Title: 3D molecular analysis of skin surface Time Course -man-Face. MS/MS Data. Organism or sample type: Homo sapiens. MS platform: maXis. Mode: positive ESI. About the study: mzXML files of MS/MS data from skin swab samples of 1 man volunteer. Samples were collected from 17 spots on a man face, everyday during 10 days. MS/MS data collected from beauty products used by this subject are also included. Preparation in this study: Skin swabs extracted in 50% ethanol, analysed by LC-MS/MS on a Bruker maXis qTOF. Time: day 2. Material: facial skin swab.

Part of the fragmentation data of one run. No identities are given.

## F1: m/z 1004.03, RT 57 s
tall (>50%) | 944.00
medium (10-50%) | 982.38 946.02 945.00 896.90 877.94 867.40 856.25 844.13 686.94 607.37 546.15 520.20
short (<10%) | 733.71

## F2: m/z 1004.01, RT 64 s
tall (>50%) | 943.99
medium (10-50%) | 945.09 945.00 894.37 844.82 811.61 793.70 778.27 750.91 703.20 691.74 670.99 614.34 516.90

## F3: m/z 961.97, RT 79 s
tall (>50%) | 959.97
medium (10-50%) | 961.96 943.97 941.53 928.72 892.50 872.74 831.74 808.57 799.92 736.92 656.99 129.05
short (<10%) | 947.91

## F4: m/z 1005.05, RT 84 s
tall (>50%) | 944.00 730.01 634.50 570.97 272.03
medium (10-50%) | 945.29 944.98 943.76 803.22 779.42 718.60 715.22 686.15 156.10

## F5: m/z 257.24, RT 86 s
tall (>50%) | 257.25
medium (10-50%) | 255.27 246.13 236.62 234.52 219.21 139.11 138.15 129.10 128.98 127.97 117.19 103.08 97.09

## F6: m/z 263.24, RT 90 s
tall (>50%) | 261.13 261.04 221.98
medium (10-50%) | 244.23 200.21 143.99 97.99 93.07

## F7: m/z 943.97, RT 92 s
tall (>50%) | 943.99
medium (10-50%) | 944.11 883.55 847.81 719.11 703.35 441.91
short (<10%) | 941.29 866.22 824.26 791.65 646.06 632.95 275.45

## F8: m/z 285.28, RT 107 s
tall (>50%) | 285.28 283.16
medium (10-50%) | 246.92 243.24 237.03 233.42 229.00 225.92 197.94 191.01 170.19 153.14 120.30 113.57

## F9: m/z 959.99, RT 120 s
tall (>50%) | 959.96
medium (10-50%) | 960.08 959.65 884.88 867.82 826.85 777.20 738.37 689.07 647.05 596.87 515.85 459.19 446.53

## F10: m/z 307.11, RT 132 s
tall (>50%) | 307.11 238.08 220.07
medium (10-50%) | 307.20 302.69 246.23 221.14 215.05 198.93 180.56 177.05 156.19 128.95 127.04

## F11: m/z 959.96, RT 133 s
tall (>50%) | 959.94
medium (10-50%) | 922.01 899.89 825.98 824.45 815.49 807.69 805.97 799.94 794.08 790.55 720.32 677.97 667.30

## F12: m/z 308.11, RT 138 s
tall (>50%) | 308.11 238.08 220.06
medium (10-50%) | 270.09 247.13 241.60 235.08 227.57 166.05 151.03 140.03 121.05 115.08 111.41

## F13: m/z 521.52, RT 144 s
tall (>50%) | 498.49 489.50 480.99 123.10
medium (10-50%) | 498.98 483.19 481.96 419.00 389.12 324.23 321.11 308.19 301.13 294.18

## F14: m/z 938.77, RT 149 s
tall (>50%) | 881.97 837.21 780.02 716.99 714.47 708.36 662.64 429.47 428.24 297.90
medium (10-50%) | 876.35 790.86 789.07 446.43

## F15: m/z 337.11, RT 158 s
tall (>50%) | 337.10
medium (10-50%) | 337.20 335.26 319.26 312.15 311.18 299.16 298.00 287.12 280.86 277.22 229.60 161.03 119.50

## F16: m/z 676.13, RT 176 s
tall (>50%) | 371.03 369.03
medium (10-50%) | 493.44 372.03 371.94 371.18 314.00 306.00 297.00 279.01 248.98 232.97 199.99 163.99

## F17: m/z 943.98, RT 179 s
tall (>50%) | 943.98
medium (10-50%) | 749.11 729.62 724.71 669.70 632.72 621.94 551.83 466.28 461.07 403.12 320.41 241.07 231.06

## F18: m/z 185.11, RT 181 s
tall (>50%) | 185.12
medium (10-50%) | 167.83 163.11 162.01 159.97 145.10 141.96 135.04 130.10 124.06 123.04 121.10 105.94 83.88

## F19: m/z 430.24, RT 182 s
tall (>50%) | 430.25 429.97 402.84
medium (10-50%) | 430.34 400.27 388.89 371.03 313.20 301.15 275.04 234.91 220.87 128.11 115.04

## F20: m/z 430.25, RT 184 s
tall (>50%) | 430.24 430.18 389.14 221.95 216.13
medium (10-50%) | 430.04 405.11 370.05 324.23 287.92 257.42 247.10 241.00 207.23

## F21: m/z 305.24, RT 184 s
tall (>50%) | 305.16 286.23 258.09 245.12 238.08 221.05 220.06 127.03 101.95 97.99
medium (10-50%) | 272.61 260.32 247.09 164.74

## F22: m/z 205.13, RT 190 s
tall (>50%) | 205.13 178.12
medium (10-50%) | 205.06 185.45 179.13 163.94 162.00 161.00 145.01 143.99 143.07 138.98 109.48 97.06

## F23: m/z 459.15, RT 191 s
tall (>50%) | 241.07
medium (10-50%) | 398.53 370.24 343.19 322.24 249.15 243.65 242.07 241.15 209.43 186.12 128.61 86.66
short (<10%) | 236.11

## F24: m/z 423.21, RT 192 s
tall (>50%) | 241.06
medium (10-50%) | 420.99 363.18 358.24 356.13 339.21 271.14 208.99 207.14 205.13 181.05 167.64 159.42 124.75

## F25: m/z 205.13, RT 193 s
tall (>50%) | 205.13
medium (10-50%) | 196.14 178.12 166.93 154.23 144.64 120.96 86.43 79.66
short (<10%) | 205.06 196.86 146.54 144.00 97.99

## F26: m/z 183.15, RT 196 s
tall (>50%) | 183.15
medium (10-50%) | 183.06 169.91 167.11 163.12 161.97 157.14 156.14 155.05 141.97 141.96 140.95 139.98 103.06

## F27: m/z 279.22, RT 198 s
tall (>50%) | 279.16 277.15 259.27
medium (10-50%) | 264.23 263.19 234.49 194.03

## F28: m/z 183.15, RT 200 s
tall (>50%) | 156.14
medium (10-50%) | 183.15 183.09 157.15 144.00 141.96 138.08 133.10 130.56 127.10 114.95 108.03 100.45 89.35

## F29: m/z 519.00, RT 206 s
tall (>50%) | 498.48
medium (10-50%) | 517.10 516.99 515.45 507.49 490.50 405.16 404.87 372.39 337.08 310.88 271.11 248.99 239.09

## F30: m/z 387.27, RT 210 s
tall (>50%) | 205.13
medium (10-50%) | 385.32 385.23 370.21 352.36 349.17 328.86 327.13 206.14 192.93 191.38 123.08 107.50 106.99

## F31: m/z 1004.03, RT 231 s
tall (>50%) | 945.00 944.00
medium (10-50%) | 945.99 939.44 930.88 924.06 920.92 910.84 857.02 830.03 811.08 676.85 634.81 273.18

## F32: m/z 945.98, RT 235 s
tall (>50%) | 943.99
medium (10-50%) | 875.48 812.74 805.13 729.94 694.83 671.08 661.42 581.15 522.17 394.99 385.61 338.83 106.95

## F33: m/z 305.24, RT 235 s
tall (>50%) | 288.08 264.91 262.89 249.11 247.86 235.13 223.11 185.89 135.55 82.91
medium (10-50%) | 224.06 83.26

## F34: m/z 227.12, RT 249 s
tall (>50%) | 227.13
medium (10-50%) | 214.11 209.16 208.14 207.89 191.19 185.10 167.05 164.08 164.05 163.12 159.03 140.97 115.92

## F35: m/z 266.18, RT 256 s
tall (>50%) | 266.17
medium (10-50%) | 266.11 264.20 157.05 137.82 120.98 117.54
short (<10%) | 266.23

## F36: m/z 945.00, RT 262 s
tall (>50%) | 944.99 944.94 901.98 881.83 859.31 831.92 806.63 789.81 709.05 641.21 603.37 561.09 466.91 291.16

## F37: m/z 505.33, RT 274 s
tall (>50%) | 505.33
medium (10-50%) | 505.39 487.90 487.20 456.99 431.92 410.16 339.87 313.52 312.38 277.18 188.92 163.03 130.94

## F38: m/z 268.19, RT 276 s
tall (>50%) | 268.19 250.18 227.10 185.02
medium (10-50%) | 268.15 266.15 255.10 229.24 219.09 188.03 157.09 144.25 140.96 108.32

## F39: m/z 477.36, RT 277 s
tall (>50%) | 250.18
medium (10-50%) | 475.32 438.20 397.07 353.18 327.07 273.17 270.98 270.44 267.16 251.18 232.06 230.06 135.01

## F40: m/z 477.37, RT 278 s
tall (>50%) | 250.18
medium (10-50%) | 475.31 460.60 396.10 372.24 345.23 251.18 204.13
short (<10%) | 447.64 417.19 408.86 251.13 241.07 133.97

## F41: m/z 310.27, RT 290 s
tall (>50%) | 310.27
medium (10-50%) | 310.10 304.21 283.17 252.91 232.61 228.07
short (<10%) | 261.76 129.05

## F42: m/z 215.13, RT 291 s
tall (>50%) | 215.13 203.90 195.13 168.18 163.08 131.09 105.05 104.91

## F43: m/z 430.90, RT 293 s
tall (>50%) | 401.67 399.94 377.23 348.17 319.24 230.79 226.95 215.17

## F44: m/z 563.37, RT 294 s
tall (>50%) | 563.38
medium (10-50%) | 563.49 560.29 527.34 515.36 511.69 399.92 390.21 332.22 282.10 262.98 213.98 106.00 90.98

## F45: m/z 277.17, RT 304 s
tall (>50%) | 277.18 129.79
medium (10-50%) | 277.21 277.14 274.93 257.25 254.93 252.95 235.12 208.98 194.04 186.40 161.03 96.70

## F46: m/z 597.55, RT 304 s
tall (>50%) | 310.27
medium (10-50%) | 517.37 498.78 443.93 416.85 413.94 361.89 358.25 313.20 313.13 250.15 211.89 204.10 135.00

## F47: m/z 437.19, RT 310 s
tall (>50%) | 437.19 435.22
medium (10-50%) | 435.28 428.25 418.22 385.30 373.94 365.13 350.89 308.96 301.07 287.80 200.48 193.75

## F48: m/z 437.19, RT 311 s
tall (>50%) | 437.19
medium (10-50%) | 436.91 435.19 413.19 408.20 324.28 323.24 266.87 265.09 226.96 197.48 187.14 149.02 128.14

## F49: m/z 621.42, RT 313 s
tall (>50%) | 621.41
medium (10-50%) | 621.49 430.93 420.89 379.85 344.90 342.83 329.19 295.14 281.14 226.94 224.91 182.60 87.92

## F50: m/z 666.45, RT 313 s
tall (>50%) | 666.46 663.33 650.96 587.00 581.57 518.04 457.80 284.90 229.91 165.45 118.63
medium (10-50%) | 603.43 557.16 453.19

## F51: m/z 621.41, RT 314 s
tall (>50%) | 621.42
short (<10%) | 577.98 563.50 490.05 451.22 447.28 377.94 323.23 313.21 301.65 265.13 240.92 236.97 167.86

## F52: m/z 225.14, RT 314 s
tall (>50%) | 225.15
medium (10-50%) | 223.13 223.10 215.13 210.11 208.99 207.14 203.61 182.96 181.15 163.15 157.07 149.13 113.02

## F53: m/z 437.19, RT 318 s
tall (>50%) | 437.19
medium (10-50%) | 422.29 411.20 409.90 404.94 350.23 342.02 327.22 310.11 305.98 231.91 226.96 180.34 85.54

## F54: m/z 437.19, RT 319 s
tall (>50%) | 437.19
medium (10-50%) | 437.27 437.06 367.96 353.26 327.22 317.08 288.94 277.19 264.93 262.49 214.92 187.07 114.29

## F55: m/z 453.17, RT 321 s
tall (>50%) | 453.17
medium (10-50%) | 453.26 331.49 261.78 247.34 229.43 176.73 174.81 143.75
short (<10%) | 450.83 310.23 275.96 193.16 186.26

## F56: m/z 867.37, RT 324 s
tall (>50%) | 453.17
medium (10-50%) | 455.17 454.17
short (<10%) | 812.00 453.10 437.20 435.02 388.10 386.60 325.97 319.59 218.96 183.62 125.07

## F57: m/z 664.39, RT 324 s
tall (>50%) | 437.19
medium (10-50%) | 664.44 597.91 516.88 504.83 476.27 451.18 439.20 438.18 362.92 146.52
short (<10%) | 563.71 493.17 438.23

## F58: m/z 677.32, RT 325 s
tall (>50%) | 437.19 193.58
medium (10-50%) | 677.39 674.99 629.17 498.90 461.21 439.19 435.12 414.91 352.89 267.15 140.38 88.38

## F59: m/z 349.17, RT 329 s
tall (>50%) | 349.19 258.40
medium (10-50%) | 349.28 349.22 347.30 309.15 308.99 242.92 224.37 224.35
short (<10%) | 156.10

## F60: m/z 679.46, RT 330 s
tall (>50%) | 679.46
medium (10-50%) | 621.83 566.88 555.67 546.32 543.18 494.85 448.92 436.13 292.87 270.97 234.86 226.25 223.49

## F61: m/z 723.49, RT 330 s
tall (>50%) | 723.49
medium (10-50%) | 721.48 721.40 703.66 679.16 678.03 459.22 409.17 406.27 350.18 299.92 226.95 223.80 81.93

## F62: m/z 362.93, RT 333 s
tall (>50%) | 361.12 361.04 324.16 323.16 299.35 297.65 278.89 251.13 251.08 123.54
medium (10-50%) | 323.25 280.30 275.94 144.04

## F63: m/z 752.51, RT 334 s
tall (>50%) | 437.19
medium (10-50%) | 744.99 705.01 680.31 599.31 515.13 430.91 414.88 338.31 329.15 319.48 303.11 235.22 224.92

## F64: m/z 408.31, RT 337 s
tall (>50%) | 408.34 408.30 406.29 360.16 322.19
medium (10-50%) | 392.73 387.56 386.89 339.22 322.91 282.90 273.18 271.59 200.92

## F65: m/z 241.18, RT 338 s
tall (>50%) | 241.18
medium (10-50%) | 239.21 226.24 215.92 208.10 206.21 191.04 142.45 75.63
short (<10%) | 241.10 239.13 221.12 180.27 177.98

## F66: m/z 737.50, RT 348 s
tall (>50%) | 737.50
medium (10-50%) | 734.54 688.80 685.61 604.84 535.20 497.11 444.23 301.20 299.19 267.68 241.14 226.95 217.11

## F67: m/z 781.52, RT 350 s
tall (>50%) | 738.85 226.95
medium (10-50%) | 781.55 781.50 779.09 740.02 722.54 614.76 577.84 488.90 381.17 325.22 248.13 136.01

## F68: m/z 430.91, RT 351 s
tall (>50%) | 346.88 226.94
medium (10-50%) | 431.26 431.22 431.17 431.12 430.89 428.74 365.14 364.89 361.23 318.93
short (<10%) | 391.35

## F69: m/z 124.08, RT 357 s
tall (>50%) | 122.10
medium (10-50%) | 124.10 124.08

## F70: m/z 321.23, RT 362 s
tall (>50%) | 321.24 321.17 319.22
medium (10-50%) | 319.19 173.53

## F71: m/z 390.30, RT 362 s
tall (>50%) | 390.30 370.31
medium (10-50%) | 388.34 388.27 383.08 368.80 359.27 352.22 319.97 277.17 277.14 263.00 229.09 217.19

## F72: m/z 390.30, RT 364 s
tall (>50%) | 390.29 388.28 291.07 170.71
medium (10-50%) | 332.52 329.58 324.85 320.11 318.89 240.22 203.90 149.05

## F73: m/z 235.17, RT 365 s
tall (>50%) | 235.17 235.13
medium (10-50%) | 234.93 225.10 219.21 219.15 217.15 204.07 179.11 170.01 121.04 109.99 84.59 81.31

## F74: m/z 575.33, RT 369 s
tall (>50%) | 299.16
medium (10-50%) | 575.11 546.79 430.92 365.13 317.18 312.88 301.39 301.17 301.07 300.17 278.85 190.96 80.92

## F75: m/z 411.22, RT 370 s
tall (>50%) | 409.26 299.16
medium (10-50%) | 371.32 366.90 362.89 326.21 301.90 301.18 300.16 277.18 75.83
short (<10%) | 377.24 373.44 371.45

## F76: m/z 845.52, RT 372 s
tall (>50%) | 845.53
medium (10-50%) | 777.61 757.50 734.66 734.30 729.40 713.24 709.81 707.39 571.86 474.77 366.15 302.98 226.95

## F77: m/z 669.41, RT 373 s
tall (>50%) | 669.42
medium (10-50%) | 624.30 523.46 502.90 393.33 331.16 271.16 259.11 222.96 171.06
short (<10%) | 630.32 572.83 498.91 297.52

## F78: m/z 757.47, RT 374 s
tall (>50%) | 757.47
medium (10-50%) | 754.80 754.48 722.82 668.90 632.85 576.86 486.87 288.93 273.13 234.94 227.94 158.96 90.98

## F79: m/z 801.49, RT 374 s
tall (>50%) | 801.49
medium (10-50%) | 801.40 757.38 745.37 735.97 733.77 666.82 664.21 585.81 512.79 452.82 387.22 318.21 226.96

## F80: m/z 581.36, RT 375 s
tall (>50%) | 581.37
short (<10%) | 581.55 581.27 579.45 543.15 501.22 476.28 469.31 394.34 216.92 214.12 184.11 135.00 92.35

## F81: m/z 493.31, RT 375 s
tall (>50%) | 493.31
medium (10-50%) | 491.25 472.92 428.90 424.89 356.91 288.92 262.07 226.95 213.94 173.12 168.64 111.04 99.62

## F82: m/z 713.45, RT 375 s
tall (>50%) | 713.44 583.04 517.32 135.00
medium (10-50%) | 670.93 649.38 520.68 440.88 381.13 380.29 335.21 266.91 213.10 140.96

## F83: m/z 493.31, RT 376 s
tall (>50%) | 493.31
medium (10-50%) | 493.37 493.20 341.52 339.34 294.93 288.92 263.11 261.13 249.13 243.95 226.95 186.07 97.07

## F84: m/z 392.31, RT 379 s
tall (>50%) | 392.31
medium (10-50%) | 392.19 390.25 351.20 341.66 336.73 328.08 326.78 304.27 273.25 191.62 135.01 129.42 113.06

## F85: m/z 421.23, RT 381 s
tall (>50%) | 421.23
medium (10-50%) | 421.17 419.24 419.19 418.35 377.20 359.07 351.24 351.19 341.26 326.89 321.14 314.21 292.96

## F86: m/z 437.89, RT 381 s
tall (>50%) | 438.29
medium (10-50%) | 438.21 435.68 434.83 434.21 391.18 303.14 274.17 267.67 213.30 210.47 184.11 139.25

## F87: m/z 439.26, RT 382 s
tall (>50%) | 439.28 437.24
medium (10-50%) | 437.20 430.89 369.20 365.71 301.21 235.92 99.06
short (<10%) | 290.36 133.84

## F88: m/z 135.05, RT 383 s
tall (>50%) | 135.05
medium (10-50%) | 135.09 115.97 108.37 107.09 102.01 101.51 97.99 94.06

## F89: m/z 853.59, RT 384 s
tall (>50%) | 853.58
medium (10-50%) | 808.66 795.36 758.31 747.24 501.02 446.22 397.11 386.85 330.97 288.92 226.95 221.55 209.15

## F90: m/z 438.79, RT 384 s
tall (>50%) | 438.78 372.20 371.15 326.90 321.10 315.06 158.96
medium (10-50%) | 439.15 254.91

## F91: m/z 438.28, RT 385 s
tall (>50%) | 438.29
medium (10-50%) | 436.23 435.30 390.28 373.24 371.19 371.16 369.29 341.07 282.90 261.92 238.18 216.94 135.05
